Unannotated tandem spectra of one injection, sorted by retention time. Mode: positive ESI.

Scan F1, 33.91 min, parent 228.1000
84.060(4)
95.130(4)
96.013(7)
112.122(8)
113.055(7)
114.052(8)
114.983(4)
116.005(3)
123.137(3)
129.913(6)
131.074(4)
136.029(7)
140.083(3)
152.049(11)
155.007(6)
164.881(3)
167.998(46)
169.118(14)
170.074(35)
171.069(11)
182.113(11)
183.046(3)
184.091(8)
185.139(4)
186.085(26)
186.971(22)
192.219(53)
193.109(10)
208.028(4)
210.162(100)
211.070(41)

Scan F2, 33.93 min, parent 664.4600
395.264(5)
439.203(3)
440.208(3)
495.266(24)
496.269(61)
551.328(21)
552.332(100)
607.389(6)
608.395(56)
629.535(7)
647.547(13)
664.462(11)

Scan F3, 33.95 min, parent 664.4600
551.299(5)
552.289(18)
607.337(12)
608.343(100)
629.472(12)
646.529(8)
647.444(8)

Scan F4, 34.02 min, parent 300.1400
76.022(12)
85.071(25)
96.992(17)
111.958(9)
113.962(51)
130.994(12)
146.070(5)
167.125(9)
167.946(20)
182.104(8)
196.053(10)
196.925(14)
197.954(11)
209.087(43)
212.004(8)
223.267(16)
226.208(35)
227.070(7)
237.012(28)
240.069(73)
252.989(9)
258.018(23)
265.186(8)
282.064(22)
283.171(100)

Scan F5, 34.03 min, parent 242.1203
81.117(7)
98.066(8)
106.015(3)
108.090(3)
121.113(4)
122.064(3)
123.104(4)
126.032(3)
128.104(5)
136.956(7)
142.089(8)
148.975(7)
150.101(4)
155.160(5)
156.133(10)
163.061(4)
168.085(5)
169.114(21)
179.052(4)
181.080(6)
181.978(100)
183.104(14)
184.106(13)
185.088(8)
186.001(4)
193.946(4)
196.025(19)
197.134(11)
198.126(4)
199.128(5)
200.089(24)
206.209(5)
207.110(10)
224.146(98)
225.078(32)

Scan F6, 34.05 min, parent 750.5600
280.130(12)
295.182(12)
323.125(11)
356.212(11)
371.008(15)
532.360(12)
544.354(11)
561.859(12)
576.224(16)
578.498(13)
580.295(11)
614.126(23)
615.127(25)
619.346(22)
637.104(16)
646.365(14)
660.560(14)
662.444(31)
663.445(53)
665.178(67)
665.956(11)
673.176(13)
687.223(16)
688.482(19)
689.803(34)
690.497(52)
691.240(21)
692.247(87)
693.151(20)
702.939(11)
703.652(32)
704.372(15)
714.602(24)
731.638(41)
732.617(100)
733.555(82)

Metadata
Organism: Homo sapiens
MS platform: LTQ Velos ETD
Study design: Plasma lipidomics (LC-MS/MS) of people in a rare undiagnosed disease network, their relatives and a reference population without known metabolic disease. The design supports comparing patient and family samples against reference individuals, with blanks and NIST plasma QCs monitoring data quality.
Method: LC-MS/MS lipidomics positive mode
Material: blood plasma
Clinical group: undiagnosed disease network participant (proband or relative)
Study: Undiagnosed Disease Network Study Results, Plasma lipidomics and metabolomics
